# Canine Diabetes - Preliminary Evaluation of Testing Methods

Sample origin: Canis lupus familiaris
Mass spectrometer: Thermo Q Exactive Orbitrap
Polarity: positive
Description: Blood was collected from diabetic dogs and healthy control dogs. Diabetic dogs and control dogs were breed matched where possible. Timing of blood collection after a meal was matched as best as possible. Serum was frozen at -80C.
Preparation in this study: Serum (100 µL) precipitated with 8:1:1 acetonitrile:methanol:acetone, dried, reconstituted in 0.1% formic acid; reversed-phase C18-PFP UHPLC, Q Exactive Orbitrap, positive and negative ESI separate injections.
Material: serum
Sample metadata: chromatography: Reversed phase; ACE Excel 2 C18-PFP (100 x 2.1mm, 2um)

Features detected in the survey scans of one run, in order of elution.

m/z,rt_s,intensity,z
91.0083,897,3.8e5,-
242.6770,897,3.0e5,-
111.0525,897,2.2e5,-
299.2559,898,2.4e5,-
81.5203,898,4.2e5,-
108.5176,898,2.1e5,-
92.5031,899,3.2e5,-
91.0079,899,3.8e5,-
110.0229,900,3.3e5,-
438.3772,900,2.5e5,-
89.5065,900,9.9e5,-
89.0080,900,6.1e5,-
91.0083,900,3.7e5,-
242.3879,900,3.0e5,-
81.5203,900,4.2e5,-
70.9909,901,2.2e5,-
89.0080,902,4.9e5,-
70.9909,902,2.2e5,-
199.1686,902,5.0e5,1
111.1163,902,2.3e5,-
85.0759,902,5.3e5,-
113.0705,902,2.0e5,-
403.2313,902,1.7e5,1
311.2541,903,2.0e5,1
91.0083,903,3.6e5,-
81.5203,903,4.3e5,-
70.9909,905,1.9e5,-
92.5030,905,2.8e5,-
110.9890,905,2.9e5,-
299.2568,905,1.8e5,1
89.0080,905,5.0e5,-
399.3065,906,1.7e5,-
81.5203,906,4.2e5,-
89.0080,907,5.3e5,-
89.5065,907,9.0e5,-
371.1817,907,6.0e5,1
349.1996,907,3.6e5,1
366.2262,907,2.2e5,1
149.0228,907,2.0e5,-
89.5066,908,8.5e5,-
92.5031,908,3.2e5,-
300.2888,908,3.1e5,1
85.0760,909,3.7e5,-
91.0084,909,3.6e5,-
70.9909,909,1.8e5,-
81.5204,909,4.0e5,-
85.0760,910,2.2e5,-
70.9909,910,1.7e5,-
110.9889,910,3.0e5,-
89.0080,910,5.3e5,-
91.0082,912,3.1e5,-
279.1582,912,2.0e5,1
443.2391,912,4.9e5,1
81.5203,912,4.0e5,-
438.2840,912,2.3e5,1
70.9909,912,1.9e5,-
89.0081,912,5.7e5,-
125.0959,912,4.6e5,1
111.0525,913,2.6e5,-
92.5031,913,3.0e5,-
89.5065,913,8.5e5,-
149.0228,914,1.8e5,-
89.5066,914,9.1e5,-
407.2780,915,5.5e5,1
89.0080,915,5.0e5,-
429.2600,915,3.9e5,1
92.5031,915,3.1e5,-
538.3855,915,1.7e5,1
89.5065,916,7.7e5,-
81.5204,916,3.8e5,-
89.0080,916,5.0e5,-
70.9909,916,2.0e5,-
338.3403,917,1.7e5,1
89.5065,917,8.5e5,-
85.0760,917,7.6e5,-
103.0863,917,2.0e5,-
91.0084,917,4.1e5,-
356.3511,917,2.4e5,1
110.9889,918,3.1e5,-
359.1502,919,1.9e5,1
110.9911,919,2.4e5,-
70.9910,919,2.1e5,-
303.2309,920,6.2e5,1
89.5066,920,8.3e5,-
89.0081,921,5.0e5,-
91.0084,921,4.1e5,-
81.5204,921,3.8e5,-
356.3511,922,2.4e5,1
91.0055,922,1.8e5,-
89.5066,922,8.2e5,-
226.1584,923,2.3e5,1
85.0760,923,2.6e5,-
92.5031,924,3.1e5,-
85.0759,925,6.2e5,-
350.3254,925,1.7e5,1
89.0080,926,5.3e5,-
85.0759,926,3.6e5,-
85.0759,927,4.0e5,-
335.1504,928,2.9e5,1
279.2311,928,2.6e5,1
70.9909,928,1.7e5,-
279.1583,928,1.9e5,1
89.5066,929,7.7e5,-
89.0081,929,5.3e5,-
85.0759,929,2.5e5,-
70.9910,929,2.0e5,-
81.5204,929,3.6e5,-
85.0760,930,5.6e5,-
91.0083,930,3.8e5,-
89.5065,930,7.7e5,-
70.9910,931,2.2e5,-
85.0760,932,3.3e5,-
81.5204,933,3.9e5,-
109.0225,933,4.7e5,-
85.0759,933,3.8e5,-
89.0080,933,5.2e5,-
81.5204,934,2.9e5,-
92.5031,934,3.3e5,-
89.5066,935,7.7e5,-
89.0080,935,5.3e5,-
70.9909,935,2.1e5,-
92.5031,935,3.3e5,-
70.9910,936,2.1e5,-
89.5066,936,8.3e5,-
89.0080,936,5.3e5,-
91.0083,936,4.1e5,-
85.0760,936,8.7e5,-
103.0864,936,2.3e5,-
113.0703,936,1.7e5,-
81.5204,936,3.0e5,-
402.3567,937,2.1e5,1
70.9909,938,1.8e5,-
89.5066,938,8.0e5,-
89.0080,938,4.6e5,-
85.0760,939,3.3e5,-
89.5066,939,7.6e5,-
91.0083,940,4.1e5,-
85.0760,940,5.7e5,-
371.0999,940,5.3e5,1
519.1377,940,3.4e5,1
113.0704,940,2.8e5,-
128.1180,940,1.7e5,-
559.1301,940,7.1e5,1
537.1482,940,1.7e5,1
89.5066,941,7.0e5,-
635.4877,941,1.7e5,2
89.0080,941,4.8e5,-
92.5031,941,3.3e5,-
85.0759,942,5.5e5,-
113.0704,942,2.3e5,-
89.0080,942,4.9e5,-
70.9909,942,2.2e5,-
89.5066,942,7.7e5,-
81.5204,943,2.9e5,-
70.9909,943,2.1e5,-
89.0080,944,4.8e5,-
329.2465,944,1.2e6,1
385.1661,944,3.0e5,1
89.0080,945,5.3e5,-
92.5031,945,3.3e5,-
85.0760,945,3.1e5,-
81.5203,945,2.9e5,-
92.5031,945,3.1e5,-
70.9909,945,2.2e5,-
91.0084,946,4.4e5,-
92.5031,946,3.8e5,-
70.9910,946,2.1e5,-
89.0080,947,4.5e5,-
270.2781,947,3.2e5,1
924.2686,947,1.7e5,1
110.9894,947,3.4e5,-
367.1879,947,3.4e5,1
81.5203,948,3.2e5,-
92.5031,948,3.5e5,-
89.0080,948,4.7e5,-
111.0532,948,2.7e5,-
89.5066,948,7.0e5,-
427.2443,948,4.8e5,1
422.2890,948,4.5e5,1
127.1115,948,4.5e5,-
405.2624,948,3.1e5,1
101.5085,948,1.6e5,-
89.0081,949,4.6e5,-
284.9099,950,2.9e5,-
113.5180,951,4.9e5,-
89.5065,951,7.6e5,-
85.0760,951,5.3e5,-
92.5031,951,3.5e5,-
92.0064,951,1.8e5,-
70.9909,952,2.0e5,-
89.5065,952,7.2e5,-
111.0526,952,2.7e5,-
100.5099,953,1.0e6,-
89.0081,953,5.5e5,-
91.0083,953,4.1e5,-
89.0080,953,4.9e5,-
70.9909,953,2.0e5,-
81.5203,954,3.2e5,-
85.0760,954,7.5e5,-
89.5066,954,7.7e5,-
